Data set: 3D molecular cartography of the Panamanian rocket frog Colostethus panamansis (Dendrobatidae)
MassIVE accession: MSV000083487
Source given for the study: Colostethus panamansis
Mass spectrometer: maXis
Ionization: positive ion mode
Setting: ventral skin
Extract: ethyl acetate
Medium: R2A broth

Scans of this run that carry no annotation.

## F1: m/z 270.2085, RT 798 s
98.061 7
103.119 4
112.080 4
122.098 3
126.091 5
138.086 2
140.106 18
150.093 2
167.117 17
168.102 39
169.083 4
173.135 2
179.118 4
180.137 2
207.150 20
209.175 2
224.128 4
225.126 4
225.160 100
226.114 3
226.165 16
227.169 3

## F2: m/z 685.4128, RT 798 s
168.060 8
227.199 100
228.208 19
231.122 9
251.120 9
336.056 11
359.027 9
399.234 9
440.203 12
496.271 15
497.278 18
498.280 10
551.337 9
552.328 14
553.329 32
608.397 15
609.399 13
624.296 10
637.324 9
664.456 11
665.471 24
666.466 9

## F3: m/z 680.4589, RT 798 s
223.133 3
227.200 30
228.200 6
239.121 3
383.140 3
439.202 17
440.209 3
495.267 85
495.344 4
496.270 35
497.263 6
551.328 100
551.410 3
552.333 30
553.332 8
607.392 89
608.392 38
609.391 8
642.480 5
663.452 50
664.456 20
665.460 6

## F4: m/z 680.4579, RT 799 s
199.168 2
227.200 10
363.169 2
383.140 6
439.207 20
440.209 8
495.265 100
496.272 35
497.264 5
551.327 94
552.331 36
553.335 4
555.366 2
607.327 2
607.392 74
608.393 28
609.404 6
619.492 3
663.453 47
664.449 17
665.470 5
677.469 3

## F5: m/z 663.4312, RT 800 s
198.996 3
247.062 4
319.295 3
361.234 3
383.147 9
405.325 3
411.169 3
434.228 3
439.204 37
440.206 10
495.209 4
495.268 100
496.271 32
497.275 6
513.278 3
551.329 75
552.333 15
553.346 4
607.393 33
608.399 16
660.481 4
661.500 4

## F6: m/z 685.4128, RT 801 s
495.258 26
496.271 88
497.269 66
552.329 86
553.336 100
609.396 69
664.454 48
665.460 70
666.455 24

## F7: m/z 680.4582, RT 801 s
383.142 4
439.204 22
440.206 4
441.210 3
495.265 100
496.268 32
497.272 4
551.327 90
552.332 24
553.341 5
607.391 66
608.396 27
609.398 9
619.499 2
663.454 39
664.456 17
665.457 4

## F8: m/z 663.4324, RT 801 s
147.109 2
255.115 3
383.144 15
384.134 2
439.203 30
440.206 14
441.214 3
495.264 100
496.270 39
497.269 3
551.326 56
552.330 33
553.334 5
607.393 33
608.392 15
609.388 2
610.397 3
661.480 2

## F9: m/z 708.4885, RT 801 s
106.966 5
179.106 5
189.049 4
193.133 4
412.268 4
439.199 12
495.265 75
496.268 22
497.267 12
551.330 94
552.332 33
553.328 8
587.545 13
588.555 12
589.548 7
607.394 100
608.390 48
609.395 14
610.409 6
663.454 87
664.462 40
665.461 8

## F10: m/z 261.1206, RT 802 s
95.093 92
110.102 97
167.073 100
189.169 69
225.263 72
257.298 84

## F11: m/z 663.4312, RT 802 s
179.069 3
327.082 2
383.132 7
439.201 38
440.207 12
441.206 2
495.265 100
496.266 33
497.264 8
551.329 56
552.331 22
553.333 4
607.392 31
608.389 15
609.398 3

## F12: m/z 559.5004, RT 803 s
111.040 89
183.151 62
184.069 72
252.139 97
253.195 63
263.163 60
277.133 93
295.157 99
299.149 78
311.154 59
319.233 59
320.143 100
327.181 62
327.329 89
329.163 81
385.142 82
391.170 59
405.264 61
503.421 78
557.444 80
557.482 96

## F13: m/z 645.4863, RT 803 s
104.993 3
111.085 4
157.117 3
158.980 3
165.054 3
168.128 4
172.026 3
188.165 3
228.277 3
237.112 5
383.164 3
412.265 3
495.314 3
583.251 3
587.549 100
588.553 23
589.548 10
625.543 3
642.584 3
643.336 3
643.477 12
643.633 7

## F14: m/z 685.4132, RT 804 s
440.203 40
495.265 30
496.269 92
497.273 80
552.332 91
553.336 84
608.394 63
609.399 100
665.465 53

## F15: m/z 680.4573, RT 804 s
383.140 3
439.202 22
440.206 4
441.207 2
495.265 100
496.269 28
497.274 7
551.328 83
552.331 28
553.339 7
607.391 68
608.393 25
609.393 6
663.454 42
664.457 17
665.460 4

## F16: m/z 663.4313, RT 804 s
237.109 2
363.173 5
383.141 13
439.204 30
440.207 9
441.206 4
495.266 100
496.269 26
497.272 6
551.328 55
552.327 26
553.332 3
607.392 28
608.388 10

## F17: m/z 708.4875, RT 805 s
151.147 3
235.069 4
361.035 6
403.263 3
439.201 14
440.209 4
495.265 96
496.270 31
497.267 7
551.331 100
552.329 35
553.338 11
587.544 4
588.540 5
589.552 3
607.390 97
608.390 29
609.400 11
663.454 52
664.461 30
665.453 7
674.547 3

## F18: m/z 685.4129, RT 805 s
495.269 33
496.268 100
497.272 76
552.328 73
553.337 87
608.394 59
609.397 86
665.471 33
666.458 30

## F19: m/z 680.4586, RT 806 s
383.138 4
439.204 22
440.211 6
495.266 100
496.270 23
497.272 6
551.327 93
552.331 34
553.331 5
607.390 72
608.396 25
609.397 6
663.450 35
664.455 16
665.465 5

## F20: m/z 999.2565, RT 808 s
167.055 12
223.061 14
225.042 12
281.048 11
285.008 15
299.062 44
300.063 12
355.069 100
356.071 34
357.071 22
359.027 60
360.027 13
361.027 14
371.101 49
372.100 25
373.089 22
429.089 43
430.091 23
431.086 10
445.119 11
446.116 10
503.109 14

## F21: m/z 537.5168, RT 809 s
149.094 4
158.151 3
175.014 5
176.068 4
228.120 3
231.056 4
254.239 8
263.110 4
263.234 3
281.292 11
282.279 100
283.282 19
295.157 4
299.300 9
300.297 6
301.130 3
310.311 10
352.287 3
366.171 5
407.244 4
477.230 4
497.294 3

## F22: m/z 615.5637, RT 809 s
123.044 39
141.050 29
167.070 42
177.010 35
211.096 45
238.105 30
277.154 40
293.131 29
295.151 37
312.319 48
341.259 40
376.327 48
414.964 31
499.267 29
517.263 37
554.298 33
556.191 59
558.500 33
559.527 55
560.521 100
595.024 30
613.550 82

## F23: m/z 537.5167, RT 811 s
123.040 3
123.084 3
135.044 3
177.164 4
217.119 4
251.083 4
254.247 4
281.295 32
282.278 100
283.282 26
299.311 5
309.109 3
310.308 4
311.341 4
325.127 3
363.169 5
383.264 3
419.233 3
441.202 4
451.227 3
461.275 3
535.398 4

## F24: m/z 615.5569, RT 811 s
101.076 22
131.005 20
137.061 33
175.051 19
203.188 20
205.050 20
310.300 19
317.147 26
317.173 21
334.811 22
412.177 20
417.378 18
443.321 19
511.379 19
545.432 21
555.263 24
555.547 18
559.518 100
567.575 31
613.458 33
613.510 29
613.568 70

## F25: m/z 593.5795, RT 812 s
95.081 6
123.051 8
123.115 8
125.064 7
163.144 6
261.072 5
263.198 6
276.160 6
282.277 6
308.293 8
309.334 17
310.308 100
311.318 18
320.098 7
327.335 8
328.342 22
337.358 8
375.253 7
383.203 8
590.557 7
591.251 6
591.583 7

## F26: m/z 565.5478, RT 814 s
281.293 12
282.280 87
283.282 21
299.305 17
300.311 5
309.327 17
310.309 100
311.313 19
312.323 2
327.337 11
328.335 2

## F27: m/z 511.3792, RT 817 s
97.103 27
101.060 22
109.101 60
121.059 32
123.040 49
129.049 24
137.063 24
177.084 40
215.166 22
229.197 22
274.144 33
281.141 27
282.277 32
283.180 24
323.144 30
325.151 26
337.062 22
359.219 43
367.187 22
421.151 25
451.265 22
508.549 100

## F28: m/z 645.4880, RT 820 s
115.082 4
132.102 5
157.123 3
181.090 3
197.077 3
225.110 3
237.112 3
239.080 4
251.116 3
353.156 3
363.140 3
384.229 3
440.200 3
461.206 3
469.290 3
587.548 100
588.553 48
589.568 8
642.406 3
643.541 5
643.612 6
645.488 3

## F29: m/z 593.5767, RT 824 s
124.089 5
137.055 5
143.071 4
193.084 5
196.915 5
197.087 5
227.027 5
249.149 5
299.195 9
303.081 5
307.327 8
309.289 6
309.328 18
310.309 100
311.308 18
317.095 5
327.338 13
328.343 12
331.084 5
420.984 5
590.547 15
591.738 5

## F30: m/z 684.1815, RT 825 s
149.044 21
167.053 28
221.085 16
223.066 17
225.044 41
239.094 47
285.007 19
299.063 16
341.018 24
343.008 14
355.072 44
356.067 38
359.028 100
360.029 21
361.029 17
418.992 18
429.093 60
430.084 25
431.089 29
495.262 16
496.264 21
607.396 13
